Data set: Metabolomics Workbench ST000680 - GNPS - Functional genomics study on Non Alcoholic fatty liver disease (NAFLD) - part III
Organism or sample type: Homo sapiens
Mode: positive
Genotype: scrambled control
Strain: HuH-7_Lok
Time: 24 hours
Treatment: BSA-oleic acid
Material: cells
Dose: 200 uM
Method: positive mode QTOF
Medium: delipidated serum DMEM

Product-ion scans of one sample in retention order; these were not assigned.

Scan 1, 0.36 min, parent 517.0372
m/z | 相対強度
----- | -----
136.0619 | 105
261.9626 | 82
268.1039 | 290
307.9525 | 65
312.0170 | 168
323.0092 | 70
357.9996 | 106
397.0317 | 147
443.0209 | 612
517.0378 | 999

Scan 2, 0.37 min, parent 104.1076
m/z | 相対強度
----- | -----
56.0497 | 16
58.0664 | 609
59.0728 | 62
60.0819 | 732
104.1046 | 999

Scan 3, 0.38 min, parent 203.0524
m/z | 相対強度
----- | -----
104.9917 | 38
120.9658 | 999
203.0508 | 187

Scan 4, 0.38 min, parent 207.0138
m/z | 相対強度
----- | -----
60.0856 | 8
104.1070 | 134
104.9927 | 5
105.9967 | 7
138.9373 | 6
166.0879 | 7
207.0127 | 999

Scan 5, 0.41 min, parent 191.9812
m/z | 相対強度
----- | -----
91.0591 | 7
98.0983 | 16
105.0382 | 6
150.9755 | 6
156.1363 | 13
157.0896 | 19
174.0214 | 24
174.1482 | 30
174.9947 | 11
191.9828 | 999

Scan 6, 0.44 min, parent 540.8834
m/z | 相対強度
----- | -----
136.9417 | 460
285.1058 | 407
292.8715 | 620
294.9247 | 382
316.9537 | 550
344.9447 | 413
360.9460 | 482
376.9274 | 999
442.9178 | 540
443.0370 | 466

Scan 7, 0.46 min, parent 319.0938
m/z | 相対強度
----- | -----
94.9289 | 66
122.9232 | 63
136.9398 | 732
138.9380 | 999
218.9419 | 235
220.9002 | 115
220.9407 | 566
234.9162 | 120
236.9147 | 342
274.9127 | 144

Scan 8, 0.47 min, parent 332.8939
m/z | 相対強度
----- | -----
136.9393 | 999
234.9160 | 875
332.8928 | 388

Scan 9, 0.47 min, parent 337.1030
m/z | 相対強度
----- | -----
59.0631 | 28
136.9385 | 30
138.9388 | 69
176.8737 | 19
236.9128 | 51
238.9115 | 32
238.9902 | 21
255.0179 | 33
255.1016 | 64
337.1046 | 999

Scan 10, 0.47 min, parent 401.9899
m/z | 相対強度
----- | -----
119.0485 | 237
136.9413 | 241
237.9885 | 734
245.9541 | 395
302.0829 | 272
319.0970 | 310
319.8934 | 373
320.1017 | 790
367.2100 | 266
401.9918 | 999

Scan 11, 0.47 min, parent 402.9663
m/z | 相対強度
----- | -----
119.0493 | 999
222.9875 | 889
265.1071 | 295
267.1215 | 271
283.1125 | 671
304.9003 | 276
305.0539 | 377
305.1010 | 611
385.1653 | 282
402.9653 | 445

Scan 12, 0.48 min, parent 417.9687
m/z | 相対強度
----- | -----
136.9395 | 387
237.9884 | 999
319.8925 | 536
319.9336 | 282
319.9910 | 361
320.0516 | 322
320.0802 | 291
320.1050 | 647
401.1645 | 404
417.9655 | 295

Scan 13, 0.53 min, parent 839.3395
m/z | 相対強度
----- | -----
425.1357 | 434
453.1663 | 999
839.3396 | 143

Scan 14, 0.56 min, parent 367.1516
m/z | 相対強度
----- | -----
59.0682 | 41
88.1128 | 270
89.1159 | 120
157.0959 | 43
250.1744 | 34
285.0365 | 50
307.1285 | 74
350.1751 | 32
350.2581 | 68
367.1554 | 999

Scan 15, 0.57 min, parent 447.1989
m/z | 相対強度
----- | -----
59.0626 | 84
105.0717 | 60
133.0650 | 999
279.1198 | 263
279.1446 | 57
297.1320 | 373
411.1675 | 61
411.1849 | 121
429.1944 | 852
430.2025 | 71

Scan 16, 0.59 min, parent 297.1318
m/z | 相対強度
----- | -----
105.0703 | 91
133.0649 | 999
149.0242 | 273
150.0269 | 274
151.0771 | 24
206.0894 | 73
261.1821 | 37
279.1244 | 142
279.2298 | 44
280.1624 | 121

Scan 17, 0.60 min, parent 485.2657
m/z | 相対強度
----- | -----
71.0620 | 233
102.0926 | 10
133.0837 | 5
284.1751 | 11
387.1721 | 16
425.1307 | 16
425.1529 | 17
468.3221 | 19
468.3648 | 10
485.2640 | 999

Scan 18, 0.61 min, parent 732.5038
m/z | 相対強度
----- | -----
318.3003 | 999
453.1652 | 235
454.1703 | 338
732.5027 | 117

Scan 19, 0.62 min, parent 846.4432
m/z | 相対強度
----- | -----
119.0861 | 119
135.0808 | 34
281.1385 | 79
295.1172 | 24
397.1998 | 26
415.2110 | 999
432.2381 | 518
846.4424 | 249

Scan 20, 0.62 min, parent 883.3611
m/z | 相対強度
----- | -----
437.1909 | 23
453.1677 | 999
469.1601 | 201
883.3680 | 241

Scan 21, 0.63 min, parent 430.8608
m/z | 相対強度
----- | -----
105.0696 | 26
119.0851 | 24
129.0544 | 25
133.0647 | 914
151.0743 | 42
279.1219 | 170
297.1315 | 999
413.1947 | 25
415.2113 | 67

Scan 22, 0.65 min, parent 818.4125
m/z | 相対強度
----- | -----
119.0853 | 94
135.0800 | 25
281.1377 | 58
387.1845 | 269
404.2093 | 133
415.2107 | 999
432.2360 | 573
818.4091 | 501

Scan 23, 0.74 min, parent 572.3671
m/z | 相対強度
----- | -----
89.1085 | 42
158.1650 | 999
453.1603 | 31
513.1763 | 92
572.3705 | 274

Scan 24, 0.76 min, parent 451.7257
m/z | 相対強度
----- | -----
59.0628 | 594
334.3072 | 650
387.1980 | 315
391.1644 | 211
398.3207 | 425
410.1667 | 324
410.1854 | 863
416.2966 | 435
416.3225 | 217
434.3241 | 999

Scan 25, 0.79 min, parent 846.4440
m/z | 相対強度
----- | -----
119.0854 | 84
135.0795 | 24
281.1376 | 61
415.2104 | 999
432.2372 | 308
846.4414 | 196

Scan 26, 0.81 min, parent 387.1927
m/z | 相対強度
----- | -----
83.0493 | 42
175.0145 | 237
231.0790 | 46
258.0608 | 33
275.0666 | 81
313.1170 | 108
314.1222 | 388
331.1300 | 706
370.1866 | 613
387.1952 | 999

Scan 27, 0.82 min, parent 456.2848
m/z | 相対強度
----- | -----
59.0628 | 120
88.1133 | 999
133.0879 | 63
309.1918 | 46
327.2020 | 52
439.3256 | 284
439.3591 | 60

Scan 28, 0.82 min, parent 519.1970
m/z | 相対強度
----- | -----
119.0881 | 46
396.2172 | 20
415.2086 | 30
416.2129 | 80
437.1912 | 999
453.1522 | 27
459.1725 | 291
502.2882 | 34
519.1905 | 284

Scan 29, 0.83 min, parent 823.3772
m/z | 相対強度
----- | -----
409.1737 | 222
409.2642 | 30
437.1927 | 999
453.1623 | 140
454.1679 | 87
455.1662 | 195
823.3727 | 693

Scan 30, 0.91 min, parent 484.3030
m/z | 相対強度
----- | -----
88.1134 | 287
89.0594 | 13
157.1575 | 13
201.1843 | 20
245.2114 | 44
263.1212 | 10
391.2994 | 22
449.3241 | 11
467.3587 | 146
484.3054 | 999

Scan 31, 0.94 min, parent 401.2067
m/z | 相対強度
----- | -----
59.0624 | 466
88.1113 | 34
296.9703 | 25
319.1075 | 33
344.1287 | 33
345.1379 | 78
365.2717 | 42
366.3073 | 19
384.1932 | 31
401.2088 | 999

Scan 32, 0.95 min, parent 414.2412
m/z | 相対強度
----- | -----
107.0866 | 40
119.0851 | 717
129.0549 | 37
133.0647 | 50
135.0801 | 152
159.1157 | 35
217.1241 | 31
247.1306 | 54
263.1273 | 281
397.2003 | 999

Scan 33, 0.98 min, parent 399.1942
m/z | 相対強度
----- | -----
119.0847 | 194
175.0168 | 86
227.0471 | 105
235.1458 | 51
287.0635 | 225
299.1630 | 47
317.1178 | 125
338.9738 | 80
343.1289 | 918
399.1955 | 999

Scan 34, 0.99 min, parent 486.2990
m/z | 相対強度
----- | -----
59.0661 | 11
86.1002 | 10
88.1126 | 362
89.1177 | 10
102.1313 | 10
426.2322 | 9
469.2638 | 19
469.2867 | 10
469.3600 | 27
486.2982 | 999

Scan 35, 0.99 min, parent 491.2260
m/z | 相対強度
----- | -----
59.0620 | 999
135.0754 | 97
252.1319 | 99
371.1695 | 160
409.1690 | 84
414.1964 | 127
433.2728 | 346
456.3232 | 89
473.3342 | 181
474.2377 | 136

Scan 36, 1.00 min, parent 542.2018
m/z | 相対強度
----- | -----
184.0709 | 51
245.2107 | 63
327.2088 | 22
337.0221 | 23
413.0536 | 125
469.1145 | 673
525.1810 | 999
525.3913 | 124
525.4215 | 32
542.2073 | 265

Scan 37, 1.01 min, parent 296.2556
m/z | 相対強度
----- | -----
121.0281 | 31
149.0229 | 999
205.0855 | 188
279.1591 | 230
296.2564 | 255

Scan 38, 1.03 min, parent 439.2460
m/z | 相対強度
----- | -----
119.0836 | 592
196.1737 | 133
261.1149 | 786
378.9679 | 123
379.1561 | 92
379.1836 | 92
398.2256 | 221
422.2478 | 130
422.3522 | 244
439.2497 | 999

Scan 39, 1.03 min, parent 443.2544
m/z | 相対強度
----- | -----
59.0633 | 157
100.1115 | 40
119.0822 | 41
119.0911 | 53
263.1393 | 40
301.1368 | 47
338.9975 | 46
398.2036 | 66
425.2646 | 38
443.2548 | 999

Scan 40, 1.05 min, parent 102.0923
m/z | 相対強度
----- | -----
60.0468 | 999
60.0833 | 224
102.0923 | 908

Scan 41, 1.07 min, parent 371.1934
m/z | 相対強度
----- | -----
59.0625 | 556
133.0617 | 34
185.1359 | 45
259.1805 | 44
268.2629 | 331
275.2762 | 101
315.1223 | 77
315.1435 | 92
353.3255 | 73
371.1966 | 999

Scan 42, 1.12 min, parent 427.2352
m/z | 相対強度
----- | -----
59.0625 | 183
88.1123 | 12
119.0923 | 14
209.1194 | 30
323.0213 | 33
329.1277 | 17
369.3525 | 12
385.1646 | 12
385.1838 | 27
427.2341 | 999

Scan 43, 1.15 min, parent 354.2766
m/z | 相対強度
----- | -----
59.0694 | 38
88.1125 | 820
89.0574 | 44
196.1313 | 35
197.1276 | 39
253.1378 | 45
253.1517 | 40
337.2010 | 78
337.2890 | 460
354.2756 | 999

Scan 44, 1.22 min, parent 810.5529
m/z | 相対強度
----- | -----
177.1140 | 9
184.0735 | 31
207.1008 | 12
217.1232 | 8
263.1282 | 27
291.2360 | 19
397.2036 | 324
414.2281 | 15
793.5223 | 78
810.5553 | 999

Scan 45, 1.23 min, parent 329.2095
m/z | 相対強度
----- | -----
98.9843 | 44
174.9931 | 35
176.9855 | 16
196.1401 | 15
211.2085 | 16
250.9961 | 13
252.9993 | 51
268.2631 | 464
312.2274 | 10
329.2087 | 999

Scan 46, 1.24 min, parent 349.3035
m/z | 相対強度
----- | -----
57.0761 | 12
59.0638 | 561
71.0613 | 48
136.0584 | 13
149.0254 | 40
289.1599 | 28
332.1912 | 20
332.2650 | 15
332.2812 | 49
349.3052 | 999

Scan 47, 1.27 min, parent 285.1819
m/z | 相対強度
----- | -----
59.0628 | 25
142.0845 | 81
181.0081 | 31
224.9675 | 26
227.1352 | 44
229.0996 | 26
240.2301 | 36
249.2222 | 27
268.1839 | 28
285.1785 | 999

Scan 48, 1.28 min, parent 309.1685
m/z | 相対強度
----- | -----
89.0607 | 148
133.0643 | 117
133.0848 | 57
151.0959 | 485
152.0997 | 278
231.1012 | 87
249.1098 | 56
291.2515 | 54
292.2559 | 999
309.1708 | 86

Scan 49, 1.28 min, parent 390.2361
m/z | 相対強度
----- | -----
100.1098 | 73
135.1132 | 66
184.0723 | 476
236.1654 | 41
298.2699 | 435
349.0669 | 96
355.2820 | 351
372.3033 | 53
373.2924 | 43
390.2376 | 999

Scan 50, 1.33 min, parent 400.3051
m/z | 相対強度
----- | -----
88.1139 | 202
121.0649 | 156
133.0656 | 264
165.0912 | 183
227.1347 | 65
249.1085 | 353
271.1529 | 895
339.9803 | 73
383.2752 | 957
400.3094 | 999

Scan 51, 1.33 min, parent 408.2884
m/z | 相対強度
----- | -----
149.0235 | 140
195.1247 | 35
209.0248 | 33
223.0644 | 22
283.0529 | 33
299.0825 | 21
391.1921 | 43
391.2463 | 19
391.2847 | 157
408.2867 | 999

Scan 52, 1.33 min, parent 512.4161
m/z | 相対強度
----- | -----
85.1054 | 27
157.1601 | 40
245.2117 | 104
303.2492 | 28
327.2139 | 30
361.2869 | 44
471.3032 | 38
495.3758 | 95
495.3964 | 222
512.4170 | 999

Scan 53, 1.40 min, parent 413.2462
m/z | 相対強度
----- | -----
59.0620 | 271
88.1132 | 28
133.0667 | 119
279.1129 | 37
371.2862 | 28
377.3237 | 57
395.2814 | 93
395.3330 | 191
396.2731 | 103
413.2518 | 999

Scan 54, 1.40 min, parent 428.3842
m/z | 相対強度
----- | -----
59.0631 | 338
102.1295 | 35
267.1664 | 128
356.3336 | 49
369.1218 | 46
383.3242 | 37
392.3063 | 38
410.3253 | 77
411.2118 | 145
428.3825 | 999

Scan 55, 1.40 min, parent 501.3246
m/z | 相対強度
----- | -----
59.0628 | 46
81.0444 | 7
122.0703 | 241
126.0413 | 20
375.9568 | 6
380.2607 | 289
380.9872 | 6
484.3560 | 32
501.3191 | 999

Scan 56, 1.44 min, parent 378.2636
m/z | 相対強度
----- | -----
100.1111 | 999
195.1235 | 129
211.2043 | 235
256.9583 | 357
257.9629 | 278
317.9771 | 124
318.0312 | 206
337.1451 | 170
361.2817 | 439
361.2962 | 220

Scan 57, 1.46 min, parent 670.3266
m/z | 相対強度
----- | -----
184.0689 | 25
392.3065 | 35
523.1676 | 45
525.1750 | 50
579.2220 | 197
581.2449 | 51
597.2295 | 127
635.2880 | 314
653.2943 | 999
670.3268 | 693

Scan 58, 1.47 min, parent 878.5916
m/z | 相対強度
----- | -----
332.3302 | 999
577.5139 | 72
578.5075 | 34
578.5328 | 23
579.5339 | 43
596.4620 | 24
599.3438 | 24
605.5292 | 30
605.5540 | 62
818.5142 | 28

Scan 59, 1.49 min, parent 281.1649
m/z | 相対強度
----- | -----
121.0265 | 41
122.0296 | 29
123.0328 | 39
149.0231 | 445
150.0260 | 670
151.0265 | 999
205.0867 | 37
206.0910 | 62
207.0918 | 172
281.1648 | 303

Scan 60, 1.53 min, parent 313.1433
m/z | 相対強度
----- | -----
91.0549 | 733
121.0284 | 52
149.0217 | 999
205.0851 | 325
212.1250 | 87
229.0772 | 55
268.2611 | 122
271.9439 | 47
296.2034 | 49
313.1467 | 627

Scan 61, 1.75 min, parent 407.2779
m/z | 相対強度
----- | -----
111.1143 | 46
129.1006 | 60
129.1294 | 95
133.0867 | 46
149.0230 | 999
167.0362 | 162
239.1469 | 187
389.2699 | 59
390.2255 | 92
407.2738 | 716

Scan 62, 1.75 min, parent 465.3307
m/z | 相対強度
----- | -----
59.0633 | 261
220.1266 | 39
235.1465 | 86
237.1668 | 35
301.1464 | 33
315.1516 | 21
331.1444 | 29
447.3426 | 46
448.1086 | 20
465.3294 | 999

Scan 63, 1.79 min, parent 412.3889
m/z | 相対強度
----- | -----
59.0619 | 278
268.2662 | 49
269.2681 | 39
293.1768 | 62
352.2148 | 38
354.2135 | 45
394.3109 | 44
395.2456 | 32
395.3860 | 32
412.3900 | 999

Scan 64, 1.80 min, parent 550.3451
m/z | 相対強度
----- | -----
119.0857 | 285
133.0634 | 106
184.0730 | 596
235.1431 | 77
237.1615 | 295
272.2553 | 199
279.1184 | 70
297.1281 | 70
491.2558 | 85
533.2893 | 999

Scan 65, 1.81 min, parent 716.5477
m/z | 相対強度
----- | -----
282.2874 | 25
300.2975 | 17
302.3054 | 149
437.1908 | 33
438.1924 | 24
656.2959 | 32
698.3284 | 17
699.4980 | 21
699.5325 | 22
716.5403 | 999

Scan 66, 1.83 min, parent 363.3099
m/z | 相対強度
----- | -----
89.0615 | 125
133.0870 | 93
151.0997 | 92
195.1191 | 442
251.0430 | 324
281.1752 | 284
303.1656 | 80
322.2090 | 106
328.2618 | 59
363.3064 | 999

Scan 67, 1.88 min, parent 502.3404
m/z | 相対強度
----- | -----
133.0973 | 97
339.2888 | 157
359.2071 | 61
405.3550 | 440
422.3868 | 175
441.2384 | 258
443.2531 | 198
459.2465 | 999
485.2859 | 187
485.3532 | 95

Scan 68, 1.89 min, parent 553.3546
m/z | 相対強度
----- | -----
88.1120 | 75
119.0843 | 9
122.0702 | 144
413.7354 | 10
432.2937 | 193
477.2531 | 11
493.2224 | 8
495.3358 | 11
512.0973 | 9
553.3503 | 999

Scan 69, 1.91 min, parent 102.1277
m/z | 相対強度
----- | -----
60.0473 | 999
60.0841 | 213
102.1292 | 846

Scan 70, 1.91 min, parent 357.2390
m/z | 相対強度
----- | -----
59.0641 | 102
88.1081 | 15
88.1171 | 23
97.0982 | 32
256.9672 | 92
296.2852 | 78
296.3055 | 42
338.9823 | 45
339.3046 | 15
357.2340 | 999

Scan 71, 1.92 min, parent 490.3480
m/z | 相対強度
----- | -----
59.0634 | 156
327.2872 | 22
447.2412 | 9
449.3062 | 9
455.3277 | 27
472.3589 | 27
490.3456 | 999

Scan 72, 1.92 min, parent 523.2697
m/z | 相対強度
----- | -----
59.0635 | 120
86.0991 | 16
104.1055 | 22
105.1119 | 12
184.0746 | 208
185.0751 | 26
505.3531 | 141
506.2599 | 9
506.3155 | 12
523.2682 | 999

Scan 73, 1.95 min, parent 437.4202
m/z | 相対強度
----- | -----
217.0553 | 44
261.0364 | 97
279.0533 | 27
294.2799 | 185
319.1957 | 22
377.1314 | 230
377.1517 | 20
378.1371 | 24
420.3918 | 42
437.4196 | 999

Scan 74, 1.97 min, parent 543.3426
m/z | 相対強度
----- | -----
59.0612 | 107
129.1002 | 17
265.1051 | 6
543.3380 | 999

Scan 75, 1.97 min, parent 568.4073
m/z | 相対強度
----- | -----
184.0725 | 104
492.3445 | 57
510.3524 | 999
568.4036 | 163

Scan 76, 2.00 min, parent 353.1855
m/z | 相対強度
----- | -----
81.0720 | 39
83.0503 | 83
95.0855 | 35
147.1177 | 27
301.2907 | 53
318.2885 | 63
319.2975 | 169
335.2926 | 44
336.3180 | 907
353.1867 | 999

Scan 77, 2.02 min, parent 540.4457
m/z | 相対強度
----- | -----
89.0608 | 16
141.1655 | 13
175.1304 | 18
185.1882 | 42
229.2179 | 21
273.2414 | 104
331.2802 | 36
473.2605 | 12
523.4215 | 230
540.4442 | 999

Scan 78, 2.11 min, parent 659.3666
m/z | 相対強度
----- | -----
87.0567 | 144
129.1018 | 624
129.1393 | 21
459.2949 | 34
460.2723 | 29
553.2632 | 22
599.2587 | 42
642.4811 | 49
657.2567 | 32
659.3695 | 999

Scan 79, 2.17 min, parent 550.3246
m/z | 相対強度
----- | -----
119.0857 | 136
120.0884 | 94
133.0640 | 31
263.1285 | 23
264.1328 | 37
398.2040 | 40
399.2089 | 52
413.1862 | 29
532.2801 | 40
533.2794 | 999

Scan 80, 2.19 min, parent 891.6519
m/z | 相対強度
----- | -----
360.3620 | 999
361.3645 | 832

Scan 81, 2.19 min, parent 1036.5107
m/z | 相対強度
----- | -----
119.0861 | 25
397.2011 | 59
411.1783 | 29
531.2723 | 999
548.2997 | 381
1036.5093 | 424

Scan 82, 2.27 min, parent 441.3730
m/z | 相対強度
----- | -----
149.1284 | 91
217.1943 | 96
280.2228 | 110
340.2418 | 191
381.1856 | 123
400.2930 | 90
400.3244 | 97
423.3586 | 421
424.3533 | 94
441.3674 | 999

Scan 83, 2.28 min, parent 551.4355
m/z | 相対強度
----- | -----
119.0842 | 122
120.0887 | 66
184.0700 | 75
237.1597 | 59
295.1931 | 999
309.1453 | 34
313.2023 | 38
491.2632 | 36
534.2915 | 418
551.4280 | 870

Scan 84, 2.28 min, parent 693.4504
m/z | 相対強度
----- | -----
377.1162 | 11
377.1954 | 28
399.3064 | 8
573.2633 | 11
573.3236 | 13
573.4152 | 211
608.3929 | 8
633.4260 | 131
651.4332 | 12
693.4527 | 999

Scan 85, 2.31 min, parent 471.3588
m/z | 相対強度
----- | -----
59.0626 | 222
310.1696 | 504
351.1971 | 154
370.1924 | 117
411.1196 | 238
411.2098 | 128
411.2338 | 92
453.1844 | 333
454.3534 | 97
471.3574 | 999

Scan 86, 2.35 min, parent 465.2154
m/z | 相対強度
----- | -----
220.1225 | 276
225.0645 | 104
235.1470 | 854
237.1578 | 144
301.1420 | 154
304.2390 | 314
331.1442 | 999
345.2118 | 683
405.2416 | 208
465.2124 | 280

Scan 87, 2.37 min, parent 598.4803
m/z | 相対強度
----- | -----
226.1894 | 38
273.2424 | 56
301.1343 | 29
301.2848 | 30
320.1201 | 23
331.2869 | 27
580.5183 | 334
581.2321 | 69
581.4554 | 91
598.4832 | 999

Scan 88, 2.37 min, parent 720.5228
m/z | 相対強度
----- | -----
313.1373 | 613
442.3137 | 999
521.2725 | 352
605.5408 | 190
605.5651 | 790
640.3921 | 195
660.2827 | 214
660.3034 | 561
660.3156 | 693
660.4223 | 297

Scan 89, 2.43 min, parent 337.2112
m/z | 相対強度
----- | -----
59.0626 | 999
273.2602 | 23
279.0919 | 42
337.2114 | 777

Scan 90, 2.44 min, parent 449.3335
m/z | 相対強度
----- | -----
59.0638 | 282
329.1985 | 33
348.2161 | 67
366.1752 | 69
368.3418 | 35
386.3662 | 53
389.2375 | 53
414.3115 | 18
432.3222 | 75
449.3335 | 999

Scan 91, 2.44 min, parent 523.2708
m/z | 相対強度
----- | -----
59.0630 | 117
383.3326 | 75
403.2149 | 276
416.2923 | 56
433.3056 | 67
434.3210 | 426
463.2284 | 111
487.3457 | 54
506.3401 | 168
523.2731 | 999

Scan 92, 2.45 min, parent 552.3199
m/z | 相対強度
----- | -----
88.1110 | 999
149.0221 | 310
184.0727 | 814
331.1438 | 529
428.9773 | 301
476.2209 | 396
476.2317 | 238
494.2199 | 646
534.3781 | 336
535.2913 | 252

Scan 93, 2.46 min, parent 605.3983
m/z | 相対強度
----- | -----
301.1424 | 616
321.2062 | 47
322.2062 | 48
322.2240 | 23
323.2096 | 39
323.2318 | 22
327.2256 | 999
544.1979 | 35
547.3699 | 35
561.2667 | 24

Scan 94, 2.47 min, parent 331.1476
m/z | 相対強度
----- | -----
91.0547 | 263
149.0230 | 286
206.0913 | 247
220.1242 | 866
235.1472 | 961
282.2487 | 311
313.3288 | 236
314.1481 | 500
314.2768 | 239
331.1473 | 999

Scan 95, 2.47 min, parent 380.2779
m/z | 相対強度
----- | -----
102.1267 | 474
149.0236 | 81
193.1441 | 73
222.1415 | 65
251.0434 | 88
321.2084 | 999
339.1762 | 138
363.1708 | 85
363.3214 | 62
380.2811 | 230

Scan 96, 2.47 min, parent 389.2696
m/z | 相対強度
----- | -----
101.0600 | 167
111.0893 | 175
130.0624 | 221
285.1775 | 444
303.1847 | 193
327.2315 | 200
328.2331 | 200
329.2016 | 376
329.2307 | 602
372.3111 | 999

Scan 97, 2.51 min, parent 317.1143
m/z | 相対強度
----- | -----
57.0740 | 20
106.0884 | 21
256.2828 | 22
256.9543 | 22
256.9928 | 22
257.2802 | 38
282.2458 | 26
283.1230 | 23
299.3121 | 24
317.1149 | 999

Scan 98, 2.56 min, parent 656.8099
m/z | 相対強度
----- | -----
525.1782 | 44
527.1812 | 100
581.2411 | 172
582.2452 | 93
583.2451 | 376
637.3033 | 508
639.3093 | 999
640.3085 | 139
654.3344 | 79
656.8040 | 209

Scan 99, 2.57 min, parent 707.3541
m/z | 相対強度
----- | -----
69.0455 | 14
71.0619 | 163
184.0742 | 48
327.2277 | 11
625.4479 | 36
637.3184 | 26
654.3185 | 31
659.2783 | 26
677.2700 | 26
707.3533 | 999

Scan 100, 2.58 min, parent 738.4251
m/z | 相対強度
----- | -----
101.1073 | 7
102.0909 | 27
102.1284 | 163
525.1793 | 14
581.2418 | 70
637.2997 | 208
659.2759 | 5
659.3059 | 7
736.0632 | 7
738.4171 | 999
